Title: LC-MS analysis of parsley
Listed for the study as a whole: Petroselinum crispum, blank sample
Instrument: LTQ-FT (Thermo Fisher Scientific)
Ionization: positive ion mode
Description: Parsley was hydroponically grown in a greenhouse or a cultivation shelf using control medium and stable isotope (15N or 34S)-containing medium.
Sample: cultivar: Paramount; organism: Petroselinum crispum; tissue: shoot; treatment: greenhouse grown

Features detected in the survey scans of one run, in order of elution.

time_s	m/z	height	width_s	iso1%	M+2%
1590	351.105	1.2e5	16	11	8
1590	330.176	1.0e5	12	13	-
1590	358.207	7.9e4	16	16	-
1590	313.149	3.7e4	12	13	-
1592	335.131	2.6e4	16	17	-
1605	408.150	2.7e4	13	18	-
1609	481.105	6.4e4	15	16	-
1611	282.155	5.2e4	25	-	-
1620	314.144	6.2e4	60	14	-
1620	298.149	2.6e4	35	-	-
1624	394.171	6.4e4	14	18	-
1628	382.207	1.2e5	59	17	-
1654	239.058	7.4e4	12	7	-
1660	350.090	1.3e5	22	13	2
1660	284.170	2.7e4	16	11	-
1664	414.197	7.5e4	18	19	-
1670	183.086	2.6e4	18	-	-
1672	328.196	1.2e5	50	13	-
1672	321.094	1.0e5	20	11	2
1672	603.226	5.4e4	12	27	-
1672	582.296	3.7e4	12	29	-
1674	448.217	4.2e4	22	25	-
1682	427.126	7.9e4	12	18	-
1682	445.137	4.0e4	13	15	-
1686	282.155	4.0e4	18	15	-
1688	267.144	3.1e4	16	-	-
1688	284.170	2.7e4	20	12	-
1688	380.148	2.6e4	12	14	-
1692	183.086	2.7e4	65	-	-
1700	363.165	5.7e4	14	17	-
1700	380.191	3.5e4	14	18	-
1710	382.207	1.2e5	16	16	-
1714	581.609	2.8e4	10	-	-
1714	526.213	2.7e4	34	-	-
1716	379.157	4.9e4	40	14	-
1716	614.244	3.0e4	12	31	-
1718	357.175	4.7e4	12	12	-
1720	432.207	7.0e4	12	17	-
1720	581.583	2.7e4	8	-	-
1720	526.196	2.7e4	10	-	-
1726	512.233	3.2e4	12	21	-
1728	354.212	3.4e4	14	19	-
1734	409.110	3.0e4	12	-	-
1736	372.186	9.6e4	12	12	-
1736	526.201	2.6e4	21	-	-
1738	399.186	4.2e4	18	17	-
1740	330.998	7.2e4	10	10	-
1740	457.191	3.9e4	49	-	-
1740	526.190	2.7e4	8	-	-
1744	320.134	4.5e4	41	13	-
1744	342.212	3.2e4	37	20	-
1744	458.186	3.1e4	33	18	-
1747	330.998	4.1e4	10	-	-
1748	183.086	2.6e4	51	-	-
1750	364.196	3.4e4	16	15	-
1752	601.210	7.2e4	10	22	-
1752	580.281	3.5e4	12	27	-
1752	512.249	2.7e4	14	40	-
1754	334.149	4.2e4	10	-	-
1759	183.086	4.1e4	55	-	-
1759	428.176	2.7e4	20	-	-
1765	334.149	5.5e4	12	16	-
1767	448.238	2.7e4	16	15	-
1769	166.086	6.7e4	12	-	-
1769	382.171	4.1e4	18	-	-
1771	469.168	3.8e4	18	19	-
1773	581.597	3.1e4	24	-	-
1773	526.207	2.9e4	49	-	-
1773	650.017	2.8e4	28	-	-
1775	530.259	8.0e4	18	26	-
1775	622.270	3.7e4	14	27	-
1777	528.244	1.0e5	14	29	-
1777	166.086	9.2e4	12	10	-
1777	770.178	6.4e4	43	30	-
1777	576.228	5.1e4	12	29	-
1777	526.228	4.2e4	18	26	-
1779	166.086	1.2e5	18	8	-
1779	594.275	6.0e4	16	31	-
1779	335.110	5.3e4	26	-	-
1779	581.606	3.3e4	18	-	-
1779	616.259	3.1e4	18	31	-
1779	526.216	2.9e4	20	-	-
1779	650.028	2.8e4	18	-	-
1779	460.181	2.8e4	14	17	-
1779	570.290	2.7e4	14	28	-
1781	662.301	4.9e4	20	32	-
1781	547.249	3.9e4	22	41	-
1781	518.223	3.5e4	16	26	-
1781	520.238	3.1e4	16	25	-
1785	382.171	4.8e4	12	17	-
1785	508.221	3.0e4	12	22	-
1787	334.149	7.5e4	12	13	-
1793	342.212	4.2e4	16	14	-
1793	297.154	3.2e4	35	14	-
1795	335.110	5.3e4	21	14	-
1799	372.186	5.2e4	12	12	-
1799	286.131	3.4e4	14	-	-
1801	325.131	3.8e4	14	14	-
1803	328.160	3.3e4	39	16	-
1810	370.171	6.0e4	33	14	-
1812	532.223	4.1e4	33	21	-
1812	580.226	3.0e4	27	19	-
1824	446.223	3.3e4	28	19	-
1826	746.380	4.5e4	14	30	-
1826	581.612	3.3e4	25	-	-
1826	526.220	3.0e4	27	-	-
1826	650.035	2.8e4	23	-	-
1828	497.223	6.4e4	27	-	-
1828	345.195	3.5e4	18	11	-
1828	403.136	3.0e4	18	22	-
1828	581.625	2.8e4	13	-	-
1830	418.174	4.7e4	12	16	-
1830	401.147	4.1e4	18	14	-
1834	372.223	1.2e5	39	-	-
1834	365.121	8.3e4	39	14	7
1834	220.118	4.0e4	15	-	-
1837	327.165	8.1e4	14	14	5
1839	423.183	7.4e4	31	18	-
1841	401.201	9.3e4	16	18	-
1841	581.611	2.6e4	9	-	-
1843	482.223	5.4e4	15	24	-
1843	514.249	4.7e4	13	29	-
1844	624.307	3.3e4	14	31	-
1846	581.592	2.6e4	10	-	-
1849	220.118	7.8e4	18	11	-
1849	450.160	7.2e4	31	17	-
1849	347.170	3.9e4	14	18	-
1849	882.287	3.5e4	12	42	-
1851	478.249	3.6e4	18	22	-
1855	476.233	9.6e4	14	24	-
1855	504.265	5.2e4	12	22	-
1855	497.163	4.8e4	12	16	-
1857	746.234	5.2e4	26	31	7
1863	382.207	1.2e5	23	-	-
1863	364.196	2.6e4	56	19	-
1865	298.149	2.6e4	29	-	-
1871	492.265	5.5e4	27	18	-
1873	368.228	6.9e4	19	17	-
1879	364.160	6.5e4	15	18	-
1884	506.187	7.0e4	17	23	-
1890	413.201	8.5e4	14	16	-
1890	430.228	3.4e4	17	16	-
1892	495.190	6.0e4	33	-	-
1894	339.092	4.2e4	19	12	-
1898	546.221	5.9e4	29	26	-
1902	314.181	4.5e4	17	12	-
1902	342.212	3.6e4	19	19	-
1909	339.092	3.0e4	15	-	-
1919	418.228	2.9e4	25	23	-
1921	668.333	6.2e4	20	30	-
1921	446.259	2.6e4	21	21	-
1923	689.262	4.4e4	18	-	-
1927	466.155	7.8e4	18	22	-
1927	480.171	7.8e4	33	20	-
1937	624.196	5.0e4	18	30	-
1937	323.170	3.7e4	18	18	-
1939	414.197	4.0e4	16	14	-
1939	404.194	2.9e4	12	17	-
1941	369.157	5.0e4	16	22	-
1945	467.210	7.0e4	24	-	-
1945	283.175	2.9e4	16	12	-
1945	624.253	2.9e4	22	-	-
1945	581.582	2.7e4	15	-	-
1947	548.164	4.2e4	25	18	-
1951	496.239	4.9e4	21	22	-
1953	408.143	7.9e4	25	-	-
1956	629.171	3.1e4	26	29	-
1960	384.186	1.3e5	17	15	-
1960	386.166	3.2e4	30	-	-
1962	392.149	4.9e4	29	-	-
1962	347.170	3.5e4	8	-	-
1962	581.602	2.7e4	15	-	-
1962	526.212	2.6e4	13	-	-
1964	480.244	3.5e4	17	24	-
1966	480.220	1.1e5	27	24	-
1972	393.173	1.1e5	21	15	-
1974	347.170	1.1e5	12	18	-
1974	649.991	2.6e4	19	-	-
1976	710.360	1.3e5	14	33	-
1976	611.161	1.1e5	21	28	6
1976	468.207	9.9e4	29	-	-
1976	724.302	5.7e4	19	35	10
1976	385.126	4.3e4	19	17	-
1976	581.591	3.2e4	10	-	-
1976	526.203	2.9e4	10	-	-
1976	581.574	2.9e4	27	-	-
1978	498.254	4.1e4	19	22	-
1978	650.011	2.6e4	10	-	-
1985	298.097	4.3e4	13	10	-
1985	590.248	3.3e4	21	26	-
1989	291.084	5.3e4	25	10	8
1989	536.291	4.1e4	21	21	-
1989	330.212	2.9e4	17	-	-
1990	520.166	6.6e4	26	28	-
1992	298.186	7.9e4	25	12	-
1992	253.128	3.4e4	23	12	-
1992	526.191	2.8e4	35	-	-
1994	354.118	3.9e4	14	18	-
1994	712.360	3.1e4	16	29	-
1999	471.207	4.4e4	22	18	-
2003	413.141	1.3e5	20	17	-
2005	339.092	5.9e4	27	15	-
2007	307.168	5.0e4	14	16	-
2007	866.349	4.0e4	21	47	10
2011	498.254	5.7e4	19	21	-
2011	481.191	4.2e4	23	20	-
2011	875.890	3.4e4	13	87	-
2013	498.218	2.9e4	26	-	-
2015	386.202	6.2e4	14	12	-
2015	438.197	3.5e4	20	28	-
2015	503.187	3.2e4	16	22	-
2021	396.186	2.6e4	22	19	-
2023	366.212	7.3e4	20	16	-
2025	490.286	3.3e4	34	22	-
2027	566.302	2.6e4	17	22	54
2033	511.236	7.1e4	20	19	-
2033	327.201	2.7e4	18	-	-
2033	527.199	2.6e4	20	25	14
2035	445.228	2.8e4	20	20	-
2039	483.184	6.9e4	29	20	-
2039	433.170	4.2e4	22	17	-
2041	882.361	1.0e5	16	39	11
2041	471.126	4.3e4	22	20	-
2041	774.375	3.6e4	12	36	-
2047	318.155	6.7e4	20	15	-
2049	529.275	4.0e4	18	25	-
2051	505.218	6.9e4	14	28	-
2051	634.274	4.8e4	20	-	-
2051	292.158	2.7e4	16	-	-
2054	553.276	3.2e4	24	37	-
2056	413.184	1.3e5	16	17	3
2056	476.252	1.1e5	20	21	-
2056	453.176	8.5e4	16	-	-
2056	773.213	6.2e4	14	36	10
2056	555.255	3.3e4	14	25	-
2059	637.224	6.2e4	18	36	8
2059	567.255	5.5e4	16	27	-
2059	551.260	3.0e4	18	32	-
2060	623.208	3.5e4	16	47	-
2060	581.590	3.0e4	21	-	-
2060	526.202	2.9e4	25	-	-
2060	650.011	2.7e4	20	-	-
2062	585.265	9.3e4	12	26	-
2062	555.291	5.9e4	14	33	-
2065	593.198	3.4e4	14	33	-
2066	817.267	5.9e4	12	42	9
2066	398.202	5.9e4	14	16	-
2066	580.318	5.4e4	15	26	-
2066	500.270	3.1e4	17	29	-
2068	489.137	5.4e4	17	20	-
2070	918.382	3.0e4	15	37	-
2070	406.134	2.6e4	28	-	-
2072	529.249	6.9e4	17	22	-
2072	433.171	4.9e4	17	28	-
2074	415.160	9.4e4	21	-	-
2074	546.276	2.8e4	17	-	-
2076	650.019	3.7e4	28	-	-
2076	613.908	2.7e4	28	-	-
2076	613.160	2.7e4	20	43	-
2077	651.240	3.6e4	16	24	-
2077	581.595	3.3e4	9	-	-
2077	914.352	3.3e4	13	31	-
2077	526.209	3.1e4	69	-	-
2079	253.164	7.9e4	13	11	-
2081	321.081	4.3e4	11	16	-
2083	437.199	9.7e4	20	20	-
2083	1076.347	5.9e4	15	48	18
2083	480.452	2.7e4	20	-	-
2085	300.202	7.5e4	17	16	-
2085	496.203	5.1e4	22	21	-
2085	942.347	3.4e4	15	43	-
2087	650.030	4.0e4	15	-	-
2087	581.601	4.0e4	32	-	-
2087	526.213	3.9e4	22	-	-
2087	558.240	3.3e4	20	31	-
2087	613.917	3.1e4	15	-	-
2087	736.698	2.6e4	23	-	-
2089	374.239	1.3e5	15	15	-
2089	321.082	5.9e4	13	12	-
2089	984.321	3.4e4	19	34	-
2089	357.212	2.6e4	15	-	-
2090	581.610	4.4e4	35	-	-
2090	526.219	4.3e4	35	-	-
2090	480.458	3.2e4	22	-	-
2090	690.659	2.6e4	23	-	-
2092	785.236	6.1e4	21	36	9
2092	832.346	5.3e4	21	-	-
2094	454.228	1.2e5	19	18	-
2094	506.187	9.0e4	24	27	-
2094	485.106	7.4e4	26	-	-
2094	447.150	6.3e4	26	20	-
2094	900.372	4.5e4	15	34	-
2094	677.178	4.2e4	22	28	-
2094	526.201	3.2e4	24	-	-
2096	650.007	3.0e4	39	-	-
2096	485.238	2.8e4	17	-	-
2098	430.192	2.9e4	17	-	-
2100	546.240	3.6e4	15	24	-
2100	610.328	3.5e4	15	28	-
2100	394.244	2.9e4	11	-	-
2102	812.355	1.3e5	13	39	8
2102	526.193	2.7e4	9	-	-
2104	714.391	8.6e4	9	37	-
2104	661.343	5.2e4	11	34	-
2104	679.354	4.7e4	11	40	28
2104	387.142	3.0e4	13	-	-
2105	433.171	8.6e4	22	24	-
2105	483.207	6.2e4	20	22	-
2105	331.175	3.7e4	13	-	-
2107	522.218	3.7e4	22	27	-
2107	581.601	2.9e4	20	-	-
2109	436.181	5.1e4	17	18	-
2109	415.160	4.0e4	20	19	-
2109	364.160	2.8e4	15	-	-
2111	578.338	1.1e5	17	28	-
2111	533.280	1.1e5	17	20	-
2111	555.262	3.0e4	15	-	-
2113	512.270	5.7e4	13	19	-
2113	495.243	2.7e4	15	32	-
2113	319.136	2.6e4	11	-	-
2115	526.215	2.5e4	15	-	-
2118	342.212	9.9e4	23	15	-
2118	297.154	8.1e4	19	11	-
2118	678.300	2.7e4	19	29	-
2120	335.110	1.1e5	21	11	7
2120	388.218	5.1e4	21	14	-
2122	566.227	2.9e4	13	-	-
2122	485.259	2.8e4	15	24	-
2124	526.219	2.8e4	19	-	-
2124	650.031	2.7e4	22	-	-
2126	351.177	7.4e4	19	23	-
2128	618.203	1.1e5	21	25	4
2128	527.210	7.6e4	15	22	8
2128	489.254	3.5e4	17	18	-
2130	534.312	3.5e4	17	31	-
2132	566.244	2.5e4	21	40	-
2133	406.244	1.0e5	17	20	-
2133	319.122	3.7e4	21	15	-
2133	581.586	2.5e4	13	-	-
2135	497.203	1.2e5	17	20	-
2135	736.230	5.5e4	19	35	9
2135	439.199	3.7e4	13	21	-
2135	581.579	3.6e4	13	-	-
2135	649.997	3.0e4	7	-	-
2137	353.196	6.4e4	15	17	-
2137	642.261	5.7e4	17	26	-
2137	854.256	4.4e4	26	-	-
2139	325.149	5.9e4	16	-	-
2139	649.291	5.5e4	14	31	-
2139	265.092	5.4e4	26	14	-
2139	442.174	4.0e4	22	25	-
2139	526.207	2.6e4	27	-	-
2141	624.344	3.0e4	20	32	-
2141	526.186	2.8e4	10	-	-
2141	581.569	2.7e4	14	-	-
2141	649.988	2.7e4	12	-	-
2141	666.318	2.6e4	14	-	-
2143	581.594	2.9e4	22	-	-
2147	454.228	5.4e4	17	15	-
2151	436.145	8.3e4	28	-	-
2151	536.197	3.6e4	22	-	-
2151	485.259	3.4e4	15	-	-
2151	536.161	3.3e4	20	20	-
2153	518.035	5.1e4	8	-	-
2153	513.056	2.8e4	8	-	-
2156	300.202	5.0e4	16	11	-
2156	387.092	2.7e4	23	26	-
2158	580.187	7.7e4	20	24	-
2160	444.207	9.2e4	24	17	-
2160	467.155	5.6e4	28	23	-
2160	558.239	4.7e4	16	18	-
2162	365.138	2.7e4	23	-	-
2164	440.148	7.5e4	18	20	-
2164	427.157	2.6e4	15	19	-
2166	362.123	2.7e4	14	-	-
2167	456.244	2.7e4	13	25	-
2169	476.176	8.5e4	23	18	-
2169	439.217	3.5e4	15	19	-
2171	399.165	7.5e4	17	22	-
2171	297.191	6.7e4	8	-	-
2171	434.202	6.3e4	21	22	-
2171	524.234	3.8e4	42	36	92
2173	581.614	3.6e4	13	-	-
2173	613.925	2.6e4	13	-	-
2175	439.194	4.3e4	14	22	-
2175	485.259	3.6e4	30	-	-
2175	581.624	3.0e4	24	-	-
2177	401.238	3.7e4	14	-	-
2177	497.189	3.7e4	16	23	-
2177	295.102	3.4e4	18	-	-
2177	419.132	3.2e4	21	-	-
2177	650.049	3.0e4	18	-	-
2179	312.165	1.1e5	21	14	-
2179	692.334	1.0e5	16	35	-
2179	526.220	2.7e4	13	-	-
2180	476.261	1.3e5	18	26	-
2180	541.276	6.7e4	14	32	-
2180	619.344	5.4e4	16	36	-
2180	481.226	5.1e4	16	28	-
2182	502.250	7.6e4	15	22	-
